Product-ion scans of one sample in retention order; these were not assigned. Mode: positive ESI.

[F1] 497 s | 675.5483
strong (>30%): 349.2709 350.2727
medium (5-30%): 347.2560 348.2662 505.0668 673.4287 179.1067 283.0960 654.4903 132.9887

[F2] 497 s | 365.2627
strong (>30%): 249.1457 365.2640 250.1482
medium (5-30%): 347.2511 251.1515 319.2254 348.2610 303.1073 235.1310 180.1149

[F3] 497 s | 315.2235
strong (>30%): 193.0809 103.0418 100.9735 239.0751 313.2225

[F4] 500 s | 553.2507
strong (>30%): 553.2565
medium (5-30%): 551.3551 291.0096 437.2310 120.0884 201.0909 384.7067 455.8738 532.1768 437.1978

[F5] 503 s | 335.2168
strong (>30%): 335.2186
medium (5-30%): 293.1740 333.2129 155.0335 333.0966 333.2414 295.2003 149.0155 265.1299 224.0939

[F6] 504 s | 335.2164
strong (>30%): 335.2180
medium (5-30%): 333.2428 333.1714 199.0609 206.1798 225.8251
weak (<5%): 265.9586 312.9325 223.0908 149.0191

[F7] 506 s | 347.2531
strong (>30%): 347.2541 345.2403
medium (5-30%): 303.2294 329.2465 235.1301 291.1047 157.1037
weak (<5%): 235.1677 163.1437 177.0960

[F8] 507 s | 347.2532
strong (>30%): 347.2567
medium (5-30%): 345.2400
weak (<5%): 123.0863 133.0990 241.7787 261.1981 228.9680 312.7288 163.1465 285.2803

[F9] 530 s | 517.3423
strong (>30%): 517.3452 237.1073
medium (5-30%): 515.3178 226.9457 193.1184 503.3072 298.2203 515.3674 276.1565 208.1478

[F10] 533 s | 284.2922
strong (>30%): 284.2946
weak (<5%): 265.1659 142.1188 245.1260 275.1657 111.0778 95.0843 255.8666 177.1649 238.9460

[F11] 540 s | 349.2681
strong (>30%): 349.2703
medium (5-30%): 347.2488 305.2440
weak (<5%): 219.1692 218.1745 309.2809 347.2190 151.1108 347.1790 152.0984

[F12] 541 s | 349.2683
strong (>30%): 349.2707
medium (5-30%): 347.2504 347.1633 246.1830
weak (<5%): 279.1478 305.2413 286.9392 303.1866 179.1437 147.0795

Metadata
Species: Cyanobacteria
Acquired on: maXis
Preparation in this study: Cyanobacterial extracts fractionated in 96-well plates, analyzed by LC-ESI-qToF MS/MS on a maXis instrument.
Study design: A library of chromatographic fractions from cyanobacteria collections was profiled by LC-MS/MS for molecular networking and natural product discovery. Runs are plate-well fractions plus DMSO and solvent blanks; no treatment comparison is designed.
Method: LC-ESI-qToF MS/MS, maXis
Title: Cyanobacteria
Repository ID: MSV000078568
